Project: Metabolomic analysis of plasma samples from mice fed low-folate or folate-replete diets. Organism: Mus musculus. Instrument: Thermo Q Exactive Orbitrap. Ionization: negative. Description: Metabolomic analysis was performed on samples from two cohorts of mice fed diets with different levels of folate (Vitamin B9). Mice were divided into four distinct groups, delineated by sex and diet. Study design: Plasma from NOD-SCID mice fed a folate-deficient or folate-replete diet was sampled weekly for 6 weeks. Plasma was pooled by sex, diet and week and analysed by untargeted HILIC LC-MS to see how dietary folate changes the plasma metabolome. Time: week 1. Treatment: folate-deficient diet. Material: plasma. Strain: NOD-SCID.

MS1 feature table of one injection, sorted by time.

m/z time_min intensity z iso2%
116.929 18.28 9.9e4 - -
474.885 18.28 8.8e4 - -
898.749 18.28 8.1e4 - -
343.923 18.28 6.6e4 - -
714.800 18.28 5.9e4 - -
686.818 18.28 5.6e4 - -
767.785 18.28 5.5e4 - -
502.868 18.28 5.2e4 - -
555.852 18.28 5.1e4 - -
661.816 18.28 4.7e4 - -
608.834 18.28 4.6e4 - -
694.803 18.28 4.0e4 - -
641.821 18.28 3.7e4 - -
323.926 18.28 3.6e4 - -
416.843 18.30 3.7e5 - -
368.921 18.30 2.5e5 - -
145.986 18.30 1.5e5 - -
408.914 18.30 1.2e5 - -
628.774 18.30 8.4e4 - -
840.706 18.30 7.4e4 - -
81.015 18.30 6.7e4 - -
514.878 18.30 5.8e4 - -
190.977 18.30 5.1e4 - -
535.854 18.30 4.4e4 - -
882.775 18.30 3.9e4 - -
288.896 18.30 3.9e4 - -
351.409 18.30 3.9e4 - -
673.770 18.30 3.8e4 - -
587.799 18.30 3.7e4 - -
384.394 18.30 3.6e4 - -
335.935 18.30 3.4e4 - -
527.868 18.30 3.2e4 - -
302.949 18.32 2.3e5 - -
106.994 18.32 1.8e5 - -
286.975 18.32 6.3e4 - -
946.671 18.32 4.7e4 - -
776.809 18.32 4.5e4 - -
301.949 18.32 4.3e4 - -
367.920 18.32 3.5e4 - -
668.766 18.32 3.3e4 - -
196.985 18.34 4.1e5 - -
125.005 18.34 2.5e5 - -
262.957 18.34 2.0e5 - -
562.801 18.34 9.5e4 - -
352.948 18.34 7.1e4 - -
734.739 18.34 6.9e4 - -
130.012 18.34 6.1e4 - -
392.940 18.34 5.1e4 - -
564.877 18.34 4.7e4 - -
567.803 18.34 4.5e4 - -
221.003 18.34 3.5e4 - -
261.956 18.34 3.3e4 - -
458.912 18.34 3.2e4 - -
195.984 18.36 8.6e4 - -
164.959 18.36 8.2e4 - -
277.930 18.36 6.5e4 - -
399.868 18.36 4.7e4 - -
856.680 18.36 3.9e4 - -
962.645 18.36 3.4e4 - -
402.867 18.36 3.2e4 - -
534.816 18.36 3.2e4 - -
230.931 18.38 9.3e4 - -
750.714 18.38 6.6e4 - -
578.775 18.38 5.1e4 - -
333.896 18.38 4.8e4 - -
158.951 18.38 4.8e4 - -
461.838 18.38 4.3e4 - -
477.812 18.38 3.8e4 - -
181.011 18.38 3.8e4 - -
246.983 18.38 3.6e4 - -
200.942 18.41 3.1e5 - -
472.810 18.41 1.4e5 - -
522.807 18.41 1.1e5 - -
293.904 18.41 5.3e4 - -
766.688 18.41 4.7e4 - -
424.830 18.41 4.3e4 - -
469.825 18.41 4.2e4 - -
432.817 18.43 2.3e5 1 25
488.783 18.43 1.2e5 - -
227.932 18.43 1.0e5 - -
312.876 18.43 8.8e4 - -
161.960 18.43 7.6e4 - -
180.933 18.43 7.2e4 - -
368.843 18.43 6.8e4 - -
644.748 18.43 6.0e4 1 -
418.841 18.43 4.6e4 - -
782.662 18.43 4.3e4 - -
184.930 18.43 3.7e4 - -
599.751 18.43 3.3e4 - -
366.845 18.45 3.3e5 - -
194.909 18.45 1.6e5 - -
538.781 18.45 1.1e5 - -
554.757 18.45 9.6e4 - -
296.902 18.45 5.6e4 - -
610.724 18.45 4.5e4 - -
493.786 18.45 4.2e4 - -
485.799 18.45 4.1e4 - -
221.924 18.45 4.1e4 - -
325.852 18.45 3.5e4 - -
214.957 18.45 3.4e4 - -
572.728 18.45 3.4e4 - -
116.963 18.45 3.3e4 - -
448.791 18.47 2.1e5 1 -
398.793 18.47 1.7e5 - -
246.904 18.47 1.4e5 - -
172.926 18.47 1.1e5 - -
243.906 18.47 6.9e4 - -
352.869 18.47 5.9e4 - -
506.755 18.47 4.8e4 - -
259.879 18.47 4.5e4 - -
349.871 18.47 4.3e4 - -
116.955 18.47 4.0e4 - -
798.635 18.47 4.0e4 - -
304.870 18.47 4.0e4 - -
382.819 18.49 2.6e5 - -
358.800 18.49 2.4e5 - -
464.765 18.49 1.6e5 - -
216.916 18.49 1.5e5 - -
74.968 18.49 1.3e5 - -
278.852 18.49 1.2e5 - -
504.757 18.49 1.1e5 - -
200.904 18.49 8.3e4 - -
360.798 18.49 7.7e4 - -
336.818 18.49 6.3e4 - -
224.923 18.49 6.0e4 - -
309.878 18.49 5.4e4 - -
660.721 18.49 5.2e4 - -
496.712 18.49 4.5e4 - -
218.914 18.49 3.6e4 - -
556.755 18.49 3.3e4 - -
626.698 18.49 3.3e4 - -
292.828 18.51 2.2e5 - -
570.730 18.51 9.0e4 - -
97.984 18.51 8.7e4 - -
374.774 18.51 8.5e4 - -
414.767 18.51 7.8e4 - -
384.817 18.51 7.7e4 - -
320.844 18.51 5.8e4 - -
142.977 18.51 5.2e4 - -
203.913 18.51 4.1e4 - -
376.772 18.51 3.7e4 - -
708.644 18.51 3.2e4 - -
480.739 18.53 1.0e5 - -
450.789 18.53 6.4e4 - -
676.697 18.53 5.8e4 - -
294.826 18.53 5.8e4 - -
400.791 18.53 5.6e4 - -
594.749 18.53 5.6e4 - -
141.974 18.53 5.2e4 - -
490.781 18.53 4.6e4 - -
615.727 18.53 3.3e4 - -
156.914 18.55 1.1e5 - -
586.704 18.55 6.2e4 - -
520.731 18.55 6.1e4 - -
466.763 18.55 5.5e4 - -
172.918 18.55 4.0e4 - -
602.678 18.55 3.5e4 - -
116.964 18.57 3.8e4 - -
482.737 18.57 3.3e4 - -
692.671 18.61 4.6e4 - -
474.807 18.61 3.9e4 - -
154.063 18.67 4.2e4 - -
94.993 18.69 2.2e5 - -
94.993 18.97 2.4e5 - -
121.030 19.03 2.2e5 - -
158.909 19.07 4.0e4 - -
160.910 19.09 3.8e4 - -
139.007 19.15 1.3e5 - -
94.993 19.19 2.7e5 - -
114.936 19.19 4.8e4 - -
114.936 19.46 5.1e4 - -
139.007 19.54 1.5e5 - -
114.936 19.60 5.2e4 - -
95.980 19.64 1.6e5 - -
121.030 19.70 2.5e5 - -
95.980 19.70 1.6e5 - -
96.978 19.78 1.2e5 - -
139.007 19.88 1.6e5 - -
